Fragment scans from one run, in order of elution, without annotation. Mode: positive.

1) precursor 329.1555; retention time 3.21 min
Mass;intensity
81.0619;19
99.0819;27
114.0579;20
123.0884;26
125.0604;28
125.0983;24
127.1178;31
137.0936;21
145.1194;19
151.0420;20
161.0362;24
161.0943;19
174.1065;19
175.1144;21
184.1324;20
199.0732;19
212.1242;23
221.0629;21
247.1728;21
254.1121;22
264.1683;22
275.1640;19
275.2004;21
291.1923;21
293.1266;20
313.1417;19
323.1502;22
329.1603;100

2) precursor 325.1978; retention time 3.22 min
Mass;intensity
96.0896;14
113.0594;33
121.0631;16
143.1184;15
149.1000;14
155.0826;15
163.1177;15
172.1099;16
175.1118;15
199.1238;16
207.1360;14
209.1184;14
214.0953;17
217.0514;14
235.1374;14
268.0863;17
281.1342;17
281.2344;16
282.1636;15
286.0776;18
289.1101;14
291.1954;17
303.0874;16
307.1772;14
308.1569;16
308.2194;17
323.1768;19
325.1998;100

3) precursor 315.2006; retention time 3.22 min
Mass;intensity
100.0755;14
105.0320;14
107.0493;72
108.0528;19
129.0991;14
133.0647;100
149.0580;30
153.0457;14
165.0911;15
165.1306;16
177.0882;45
179.1114;14
183.1016;24
183.1205;14
191.1066;29
196.0781;15
197.0553;14
211.0751;39
220.1017;15
221.0883;16
227.0845;16
240.1530;14
241.1578;14
279.1382;19
280.1982;19
281.1743;19
297.1488;28
299.1227;14

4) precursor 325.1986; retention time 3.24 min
Mass;intensity
97.1015;8
99.0501;8
101.0601;11
111.0795;8
113.0604;13
123.0795;8
125.0603;8
125.0929;10
127.0391;8
133.1007;13
157.1040;8
165.0743;8
166.0647;8
167.1024;16
181.0324;8
181.1236;11
191.1319;8
209.1500;9
221.1132;8
223.1136;9
229.1568;9
237.1295;8
275.1988;8
291.1988;13
307.1504;9
309.2141;8
323.1866;13
325.1989;100

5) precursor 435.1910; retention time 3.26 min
Mass;intensity
107.0491;51
133.0646;16
139.0499;46
143.1018;12
149.1342;12
167.0729;17
181.0502;13
183.1017;15
184.0713;24
223.1257;22
225.1474;12
233.0810;35
235.0215;13
243.0916;12
276.1612;12
279.1611;13
283.1481;13
310.2122;12
324.1519;13
350.2036;12
350.6957;12
368.1257;17
415.2081;12
417.1501;16
418.2185;12
419.1436;13
433.1850;12
435.1924;100

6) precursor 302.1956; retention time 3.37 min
Mass;intensity
101.0620;18
107.0955;23
109.1019;26
112.0799;27
129.0559;27
132.0289;59
137.0582;22
142.0857;28
143.0961;21
157.0703;21
188.0921;100
189.0998;33
191.1317;20
193.1607;21
231.0932;22
242.1574;22
249.1494;21
251.0828;22
256.1932;60
257.0695;20
263.1227;20
265.1821;24
266.1866;20
267.1087;20
270.1737;24
284.1807;20
300.1059;20
302.1922;74

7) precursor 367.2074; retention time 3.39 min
Mass;intensity
97.0661;8
113.0603;5
123.0815;6
165.1252;6
183.1039;6
200.1533;6
207.1012;8
210.0868;7
214.7685;6
215.1393;6
222.0822;7
222.1861;7
234.1102;7
246.1902;7
251.1244;24
265.1384;8
293.1349;16
294.1430;7
298.1129;10
301.1830;6
309.1636;16
333.1852;6
349.2047;12
349.2439;7
351.2246;6
365.1940;50
365.2263;9
367.2065;100

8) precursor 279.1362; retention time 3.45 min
Mass;intensity
91.0523;19
107.0460;15
107.0810;16
109.1018;17
123.0434;18
125.0624;15
155.0699;17
159.0732;16
194.0834;18
196.0861;16
196.1753;17
197.0620;19
199.1431;17
211.0744;43
212.0811;18
214.1573;26
221.1158;17
225.0911;22
226.0971;32
232.1687;17
237.0909;29
237.1039;19
237.1089;21
263.1325;18
263.1600;18
270.1113;23
275.0794;17
279.1393;100

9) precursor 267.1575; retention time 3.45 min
Mass;intensity
93.0701;26
95.0460;17
95.0887;25
109.0644;18
120.0798;26
121.0901;18
135.0791;19
137.0933;25
143.1062;18
146.1045;20
153.0529;29
157.1176;20
169.1545;18
178.1020;21
193.1689;17
203.0488;21
206.1623;17
209.1728;18
210.0897;20
220.0954;17
220.9944;17
221.0724;28
223.1400;21
232.1477;18
249.1175;18
249.1472;35
250.0424;32
267.1555;100

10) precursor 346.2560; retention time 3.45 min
Mass;intensity
95.0479;46
106.0470;26
111.0429;26
111.0806;26
113.0603;32
125.0970;42
127.0735;27
137.0560;31
139.0496;29
149.1022;48
153.0923;40
185.1360;26
193.1221;48
194.0723;28
199.0813;30
207.9677;28
211.1335;30
248.0875;27
275.2014;48
283.1072;28
293.1397;36
293.1817;36
293.2115;100
294.2172;35
311.1443;38
311.2153;58
313.2082;35
328.1774;29

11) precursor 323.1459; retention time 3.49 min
Mass;intensity
79.0573;20
97.0271;15
97.0997;14
104.1099;16
108.0541;15
110.0694;15
121.0992;14
125.0961;14
143.1091;16
159.1127;14
163.1085;15
166.0879;16
175.1119;16
175.1382;19
181.0540;12
183.1029;13
205.1204;12
210.1912;13
225.1315;14
247.1417;14
274.1725;15
290.1849;13
290.2155;15
296.1315;18
299.1412;13
304.1703;15
321.1273;13
323.1485;100

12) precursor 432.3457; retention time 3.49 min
Mass;intensity
83.0898;7
143.1089;8
155.1075;9
157.0930;8
163.0364;7
167.0660;8
175.1100;8
178.0896;8
184.0704;8
189.1083;7
198.1023;10
209.1128;13
223.1423;8
238.1459;15
337.1800;7
343.1437;8
365.1659;8
373.2059;8
378.2860;7
389.2440;9
395.2420;8
411.1541;9
413.2175;11
413.2613;10
415.2167;7
416.2762;9
430.3257;8
432.3475;100

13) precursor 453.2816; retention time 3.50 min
Mass;intensity
98.0676;9
111.0809;9
123.0465;10
139.0406;10
156.0290;9
161.0995;10
173.0650;9
181.1103;9
208.1377;9
227.1297;9
235.1253;12
237.1635;11
240.1446;12
249.1451;9
272.1779;10
283.0509;10
283.1079;11
310.1771;9
331.1141;9
365.1342;10
393.0966;9
393.2269;10
433.2166;10
435.2426;12
437.2916;11
451.2678;66
451.3200;9
453.2812;100

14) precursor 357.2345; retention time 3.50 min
Mass;intensity
127.0787;31
171.1161;35
184.1488;32
187.0763;28
193.1278;28
205.0885;28
209.1128;31
211.1728;29
212.1940;30
223.0751;28
229.1252;28
247.1135;30
260.2022;32
265.1761;33
270.1530;28
279.1952;100
280.1960;41
283.1481;40
289.2087;30
297.2010;28
320.1930;29
321.1666;54
321.1962;36
323.1862;53
324.0496;28
325.1934;34
339.2230;29
355.1799;29

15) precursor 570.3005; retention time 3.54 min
Mass;intensity
117.0678;5
171.0871;6
177.1387;8
181.0484;10
184.0733;100
185.0769;8
189.1162;7
193.0667;6
211.0637;5
221.0449;8
254.1653;6
293.2218;7
311.2016;5
314.2428;7
328.1307;9
329.1689;5
331.1462;6
363.1253;6
370.1990;5
405.2188;5
421.2820;6
553.3652;6
555.3378;6
567.3105;6
568.2699;5
568.3866;5
568.4816;7
570.3010;25

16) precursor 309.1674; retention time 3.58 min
Mass;intensity
109.0624;15
109.1019;27
115.0767;16
125.1004;46
131.0828;16
133.0524;17
147.0835;16
147.1173;15
163.0488;24
171.1210;15
191.1400;15
193.0916;18
205.0973;15
211.0869;21
215.1442;20
229.0835;19
233.1561;15
233.2446;18
235.1249;17
245.2009;19
255.0969;15
257.1539;23
263.1689;18
273.1551;15
273.1855;20
291.1974;29
293.2107;27
309.1668;100

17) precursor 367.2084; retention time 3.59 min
Mass;intensity
95.0487;19
109.0957;20
121.0990;20
142.0529;20
151.1152;20
163.0706;23
167.1069;21
183.0985;19
195.0993;18
197.0886;24
211.1505;20
212.1327;18
231.1416;19
239.1330;18
281.0838;22
282.1031;22
285.1349;21
304.2289;23
307.1711;24
308.1876;21
333.1678;20
349.2016;20
350.2016;20
351.1740;21
365.1392;38
365.1631;29
365.1959;58
367.2117;100

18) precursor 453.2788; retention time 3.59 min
Mass;intensity
89.0586;8
95.0480;8
139.0497;8
171.0767;11
173.1302;11
175.1195;8
176.1065;8
184.0782;8
192.1021;10
199.0590;8
201.1352;8
207.0957;11
209.1182;8
209.1614;9
217.0766;10
227.1593;15
233.1685;10
243.1688;9
263.1365;11
294.1672;8
303.0490;10
305.1535;8
363.2316;8
375.2065;8
435.2740;16
451.2662;48
451.3371;9
453.2816;100

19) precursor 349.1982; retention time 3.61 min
Mass;intensity
85.0656;14
95.0810;12
107.0434;14
109.1030;19
137.0982;11
144.1040;14
153.0938;23
158.1117;13
165.1434;11
171.1159;13
177.0629;17
181.1155;13
185.1200;13
202.1024;14
211.1102;12
226.0652;16
235.0915;14
262.1555;13
279.1208;12
286.1684;12
294.6833;13
312.2236;13
313.1664;28
315.1664;14
315.2064;16
331.1954;12
347.1796;17
349.1999;100

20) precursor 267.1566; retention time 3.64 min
Mass;intensity
95.0500;14
95.0869;14
109.0625;17
116.0616;15
119.0521;15
123.0420;13
127.0683;16
129.1013;14
130.0602;17
137.0936;12
149.1292;12
151.0860;14
161.1018;13
167.1070;14
171.1185;13
173.0481;14
173.0882;14
174.0633;13
183.1055;14
189.1260;19
193.0889;15
203.0264;12
206.0887;12
214.1331;16
236.0941;15
247.0695;15
249.1419;14
267.1570;100

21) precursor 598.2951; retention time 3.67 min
Mass;intensity
89.0040;3
124.9978;6
157.0651;3
162.0458;4
165.0894;4
166.1350;3
167.0697;5
177.1294;4
181.0938;3
184.0735;100
184.1213;5
185.0808;6
225.0838;3
231.0839;3
251.2088;4
267.1898;4
326.1601;3
339.1177;4
349.1823;3
357.1274;3
366.6819;3
369.1533;3
370.1450;3
394.2453;3
428.2000;3
595.3454;6
596.3339;3
598.2980;68

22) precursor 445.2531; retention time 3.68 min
Mass;intensity
93.0701;48
140.1069;74
161.0839;30
163.0281;34
175.0429;30
183.1058;43
184.0726;32
197.1172;37
222.1261;30
232.1245;32
245.1381;37
275.1315;38
275.1685;32
285.0909;32
312.2385;36
367.2121;34
375.2467;41
393.2589;33
397.1689;38
402.2471;100
403.2545;57
411.2764;37
427.1697;42
427.2359;34
428.2476;35
429.2039;32
429.2790;35
445.2525;83

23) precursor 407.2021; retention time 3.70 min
Mass;intensity
95.0810;20
101.0420;22
111.0828;24
118.0503;27
125.0921;39
127.1131;28
155.0725;23
167.1131;23
168.0788;25
171.0767;23
198.1497;24
201.1239;24
215.0490;24
224.1111;27
225.1229;21
235.0993;21
250.1261;28
251.1245;89
295.0525;21
319.1527;23
349.1926;22
389.1862;21
389.2438;24
391.2108;32
391.2463;21
405.1756;26
405.2266;28
407.2025;100

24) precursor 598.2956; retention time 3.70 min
Mass;intensity
137.0631;17
143.1063;18
145.0641;17
165.0870;16
167.0700;24
173.0723;17
182.0869;16
184.0725;100
231.0992;18
252.1189;18
257.1111;19
265.1854;17
287.1258;19
291.1589;19
311.2016;18
312.1684;17
344.2064;18
345.1927;25
351.1167;18
395.1320;16
397.1495;16
444.3193;20
455.2140;24
481.2892;16
579.2726;16
582.3113;18
595.3358;22
598.2977;69

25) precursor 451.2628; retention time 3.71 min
Mass;intensity
85.0637;13
89.0605;12
99.0461;16
111.0492;16
156.1083;17
158.0928;14
173.1276;14
177.1228;15
180.1171;15
183.0905;13
216.0782;13
227.0393;14
243.1222;18
280.1430;13
289.1812;19
307.2165;13
320.1853;15
333.1569;13
378.2661;14
391.2061;13
414.2240;16
419.2733;15
431.2091;13
431.2732;14
433.2755;19
434.2561;13
449.2516;35
451.2628;100

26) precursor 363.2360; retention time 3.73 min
Mass;intensity
85.0269;40
95.0848;48
123.0485;43
129.0954;70
138.1002;43
139.1014;49
143.0848;47
143.1057;58
155.1096;43
177.1095;48
181.0510;59
189.0888;51
191.0831;55
203.1269;46
204.1571;41
217.1427;100
227.1353;42
233.1168;42
235.1310;54
245.1073;43
251.1522;42
287.1190;41
327.2141;92
344.2445;41
345.1790;49
345.2254;99
346.2342;59
347.2001;43

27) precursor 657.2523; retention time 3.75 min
Mass;intensity
93.0721;11
111.0828;11
130.1055;9
143.1230;9
167.1094;10
181.0498;100
182.0535;26
184.0731;34
186.1157;10
191.0712;9
199.0620;23
223.0956;11
225.0989;10
295.1551;9
301.0947;11
309.1672;11
311.0856;11
315.1539;10
343.1007;16
357.1390;10
375.1738;12
391.7191;9
393.1551;11
418.8900;9
557.8199;14
654.3181;22
655.3192;11
655.3950;10

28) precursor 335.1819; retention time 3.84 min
Mass;intensity
119.0870;5
123.1216;7
135.0864;7
147.0838;5
163.1152;8
166.0892;5
167.0814;7
173.0859;6
181.1210;7
184.0758;5
200.1651;6
213.1174;7
222.0774;13
255.0623;8
258.1567;10
259.1336;6
259.2586;6
265.1274;6
277.1450;6
288.2037;6
290.1714;6
317.1782;5
317.2080;7
319.1604;6
326.1250;8
327.7237;7
331.1141;7
335.1858;100

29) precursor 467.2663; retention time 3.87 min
Mass;intensity
121.0400;31
141.0922;29
165.1052;30
167.0717;30
175.0329;35
178.0812;27
178.1025;30
182.0869;28
183.1044;28
193.1260;29
209.1503;36
227.1351;66
239.0903;28
249.1482;29
251.1280;29
267.1222;42
271.1002;28
280.1635;28
283.1682;27
284.0906;30
295.1591;30
296.1007;33
299.1791;40
305.2410;30
345.1980;27
432.2265;59
449.2572;41
465.2511;100

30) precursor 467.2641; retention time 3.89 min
Mass;intensity
109.0666;35
123.0441;37
127.1042;35
139.0477;57
161.0791;34
183.1002;34
189.1218;36
191.1374;35
197.1335;36
201.0703;36
209.1126;41
220.1370;40
227.1843;35
251.1167;49
275.1360;54
283.0841;35
356.1200;43
374.1525;37
433.2263;39
433.2542;42
436.2298;39
447.2467;46
449.2382;70
460.2990;40
464.2168;40
465.0367;35
465.2542;100
465.2728;99

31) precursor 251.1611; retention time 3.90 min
Mass;intensity
101.0600;10
107.0811;9
109.0624;8
123.1126;8
125.0314;6
135.0978;3
137.0818;7
147.1232;10
149.1315;5
151.1030;10
159.1236;10
167.0760;6
173.1407;8
174.1011;8
191.1455;7
207.1072;9
208.1115;9
209.1153;3
215.1366;7
221.1012;9
233.1199;6
233.1473;5
235.1302;8
235.1769;7
251.1609;100

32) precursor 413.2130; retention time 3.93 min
Mass;intensity
123.0796;17
128.1190;15
134.1114;15
139.0735;15
151.1106;14
161.1425;15
163.1127;14
171.1031;15
183.1017;18
184.0704;14
188.1265;14
197.1198;23
203.1402;15
217.1396;14
223.1317;22
244.0613;14
245.1489;16
267.1581;17
301.1769;18
333.2048;21
361.2289;18
372.2563;14
375.2522;15
377.2325;41
397.2536;21
411.1884;21
411.2984;17
413.2151;100

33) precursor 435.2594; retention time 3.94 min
Mass;intensity
107.0841;48
139.0510;44
155.1013;49
172.1232;42
202.0800;44
209.0798;62
233.1507;41
234.0996;42
247.1355;60
261.1219;48
263.1273;47
273.1480;42
277.0987;42
281.1344;43
284.2215;47
287.1331;43
315.1740;44
335.2327;58
339.1272;42
339.2079;44
350.2298;46
377.2206;46
399.2315;63
417.2418;56
419.2758;52
433.2254;100
433.2506;79
433.3559;62

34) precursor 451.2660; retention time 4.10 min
Mass;intensity
76.0374;11
97.0643;8
127.0727;7
150.1060;8
151.1105;8
157.0954;15
167.0684;8
172.1308;8
193.0917;8
199.1013;8
209.1529;13
251.1290;13
263.1502;7
335.1852;28
349.1696;12
375.2397;8
377.1981;15
389.2206;9
414.2180;9
415.2286;10
416.2575;10
431.2581;8
433.2155;16
433.2611;11
434.1953;8
435.2688;8
449.2566;18
451.2665;100

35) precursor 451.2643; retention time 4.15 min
Mass;intensity
93.0683;13
99.0441;13
111.0824;16
116.1110;14
121.0921;16
161.0967;14
165.0973;17
177.1236;15
184.0746;13
191.1040;14
209.1327;13
233.0775;15
235.1098;13
251.1275;22
252.1412;18
267.1414;16
276.1675;15
335.1446;23
338.1666;14
392.2319;14
398.4167;14
412.2729;15
418.0471;15
431.2362;26
433.2580;34
435.2390;18
449.2528;42
451.2669;100

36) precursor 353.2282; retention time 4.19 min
Mass;intensity
97.0994;11
100.0832;9
102.0634;10
137.0956;11
153.0848;9
153.1316;9
160.1071;10
165.0944;9
179.0627;12
197.0772;9
209.0776;9
210.1213;10
211.0953;9
211.1358;9
218.1643;10
237.1443;9
243.0567;11
254.1813;9
263.1620;10
275.1631;9
279.2288;10
307.2440;13
335.2151;9
337.1852;10
337.2451;9
340.1317;11
351.2142;23
353.2305;100

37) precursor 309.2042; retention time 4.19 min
Mass;intensity
101.0579;29
120.0710;25
123.0778;35
135.0860;25
137.0979;38
145.0975;28
151.1077;29
153.0872;25
156.1031;25
159.1133;30
161.1318;27
175.1456;28
179.1026;29
183.1227;28
193.1245;28
193.1632;29
211.1300;28
220.1809;40
261.1468;29
273.1910;28
275.2026;30
291.1551;41
291.1973;34
292.2024;38
293.1747;33
293.2130;26
307.1836;32
309.2017;100

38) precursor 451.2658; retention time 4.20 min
Mass;intensity
97.9470;13
147.0857;11
155.1095;9
160.0819;9
165.0915;13
173.1273;10
183.1281;11
195.1028;10
205.1084;12
205.1417;12
209.0690;11
227.1328;10
231.1019;10
231.1695;13
261.1103;21
301.1345;13
305.1705;11
313.1857;10
338.1623;10
350.2025;10
413.1901;10
417.1713;11
417.2592;14
422.1730;12
433.2485;10
435.2371;18
449.2533;57
451.2654;100

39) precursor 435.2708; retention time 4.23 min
Mass;intensity
99.0383;9
99.0819;10
107.0840;14
121.0488;10
121.0663;9
123.1105;12
124.8868;9
137.0586;9
159.1012;9
167.0774;10
168.0739;11
171.0978;10
174.1355;9
175.0697;11
181.0855;11
209.0830;18
231.1571;10
233.0412;9
297.1604;9
301.1076;12
310.0823;9
322.0665;11
398.2324;9
417.2662;17
419.2780;20
420.2654;11
433.2542;22
435.2697;100

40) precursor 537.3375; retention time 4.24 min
Mass;intensity
111.0830;9
123.1171;8
139.1086;9
153.0926;10
176.1490;8
179.1058;17
184.0770;15
189.0891;10
193.1250;11
203.0776;8
208.1117;9
215.1456;8
218.0943;8
237.1082;8
276.1247;8
279.1602;14
286.1113;8
295.0905;11
307.2029;10
352.1084;11
375.2090;8
391.2113;9
397.1540;9
409.2703;8
419.2046;14
484.2434;8
535.3246;45
537.3377;100

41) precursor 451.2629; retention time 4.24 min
Mass;intensity
121.0992;13
147.1079;12
156.0737;13
159.1162;14
162.0918;15
173.1353;22
182.1113;12
191.1486;13
200.0918;13
212.1329;14
227.1206;13
233.0715;14
265.1540;14
291.1559;20
291.2102;25
293.1351;13
305.1052;19
316.0725;16
335.2216;13
336.1885;13
366.2176;13
399.2801;13
433.2477;13
433.3151;13
434.2684;13
443.7450;14
449.2541;39
451.2636;100

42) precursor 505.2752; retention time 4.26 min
Mass;intensity
125.0960;38
165.0922;28
187.1142;32
191.0740;38
191.1456;32
236.2012;33
243.1192;27
243.1534;27
251.1283;59
265.1452;40
283.1442;27
284.1472;27
289.1373;28
295.1416;27
298.1153;35
300.1198;28
302.1623;31
305.1537;32
376.2239;28
401.1961;28
469.3109;34
488.2423;27
489.2798;31
503.2696;72
503.2861;38
503.2951;48
503.3597;36
505.2805;100

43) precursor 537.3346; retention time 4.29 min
Mass;intensity
123.0464;9
125.0988;11
154.0798;9
165.0948;9
170.0626;11
177.0534;14
181.1183;9
221.1163;9
239.1179;9
262.9947;10
275.1989;9
287.1869;10
289.1815;10
309.2202;11
310.2120;9
412.2045;11
419.2372;10
422.2641;14
435.2449;9
471.1855;18
517.2652;9
517.2972;11
521.2961;9
521.3391;16
534.3058;16
535.3182;57
535.4952;9
537.3381;100

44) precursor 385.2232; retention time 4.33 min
Mass;intensity
95.0499;35
118.0719;46
136.0895;52
149.0975;37
161.0815;45
167.1069;53
177.1475;33
178.1327;36
182.0950;95
192.1519;34
197.1224;31
211.1372;42
213.1131;32
223.1254;34
255.1351;34
258.1628;48
263.2097;34
266.1527;32
298.1771;31
333.2458;32
340.2792;55
350.2627;33
366.2611;39
367.2199;35
368.2743;32
369.2265;58
383.1583;39
385.2183;100

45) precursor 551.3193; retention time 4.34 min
Mass;intensity
135.0770;38
140.0402;22
145.0330;30
163.1125;30
182.0869;23
183.1041;26
184.0768;35
189.1215;24
211.1374;26
239.1805;22
243.1595;26
247.1319;24
247.1695;26
251.1240;47
267.0795;24
291.1562;22
317.1682;30
413.1993;24
423.1768;22
491.2583;24
513.3049;24
516.3007;29
536.3219;23
548.2922;24
549.2310;26
549.3087;84
549.3824;24
551.3138;100

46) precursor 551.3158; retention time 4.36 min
Mass;intensity
95.0479;21
125.0023;20
133.0982;23
135.0838;20
147.0955;19
165.0887;26
167.0681;20
184.0714;28
193.0941;19
195.0842;19
223.1430;21
228.1447;20
249.1467;23
251.1957;19
265.1420;27
273.1472;35
277.1675;19
286.0838;19
337.0976;20
491.2990;26
495.2468;19
515.3049;34
531.2878;23
533.2927;22
549.2249;30
549.3110;43
549.3667;32
551.3220;100

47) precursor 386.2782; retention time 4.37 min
Mass;intensity
83.0807;2
99.0421;2
109.0624;2
136.0872;6
161.1372;3
166.0589;3
173.1145;3
175.0764;2
182.0928;7
183.0954;7
184.1377;3
189.1199;4
197.0803;2
213.1666;2
231.1417;3
243.2030;2
250.1546;7
275.1992;3
307.1959;5
313.2649;3
318.2200;4
340.2760;4
359.6916;3
367.2159;5
368.2590;4
378.2274;2
384.2672;3
386.2797;100

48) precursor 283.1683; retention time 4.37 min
Mass;intensity
107.0070;24
107.0494;100
107.1018;21
114.0685;15
125.0581;28
137.0678;17
147.0798;25
165.0589;25
165.0870;21
181.1101;23
189.1308;49
190.1406;18
208.1633;16
214.1301;18
217.1921;16
223.1433;14
225.1439;15
231.1326;21
236.1705;29
239.1116;11
249.1914;27
264.1131;21
265.1401;37
265.2244;18
267.1707;14
275.1392;22
281.1273;14
283.1652;96

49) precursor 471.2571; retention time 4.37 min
Mass;intensity
99.0461;24
125.0979;38
163.1104;20
171.1148;18
173.0988;16
181.0833;19
181.1200;23
182.1192;19
191.1043;30
213.1172;16
223.1284;16
227.1296;35
247.1758;20
248.1128;21
267.1577;17
337.2296;21
345.1974;17
351.2138;17
361.1585;17
417.2574;19
419.2368;20
433.3230;18
435.3151;21
437.2952;23
451.2686;21
453.2478;24
455.2328;17
471.2598;100

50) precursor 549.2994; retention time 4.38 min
Mass;intensity
109.0520;32
109.0666;32
184.0729;34
186.1320;34
215.1367;31
217.1041;31
225.1439;32
246.1218;31
248.2132;39
251.1271;31
279.2085;42
312.1158;35
331.1681;40
335.1750;35
353.1909;38
361.1829;35
371.2100;35
403.2149;36
447.7557;42
449.2081;32
463.2690;51
486.3224;34
513.2869;34
529.3245;37
531.2983;38
532.3427;41
547.2807;98
549.3044;100

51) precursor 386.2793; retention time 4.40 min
Mass;intensity
91.0544;52
130.1284;53
137.0236;45
141.0862;61
143.1051;52
171.1039;53
177.0964;47
179.1110;48
207.1073;48
211.1403;100
212.1367;58
217.0777;50
226.1531;50
231.1448;48
235.1770;52
245.1356;77
249.0769;77
275.1988;73
340.2646;52
350.2032;50
356.2554;55
358.1863;50
368.2133;53
368.2438;48
369.2368;66
370.3104;48
371.2629;59
386.2801;95

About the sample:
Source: Homo sapiens
MS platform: maXis
Clinical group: healthy
Material: skin swab, chest
Time: Week 12
Method: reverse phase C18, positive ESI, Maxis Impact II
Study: Lululemon clothes study
Tags: clothes, beauty
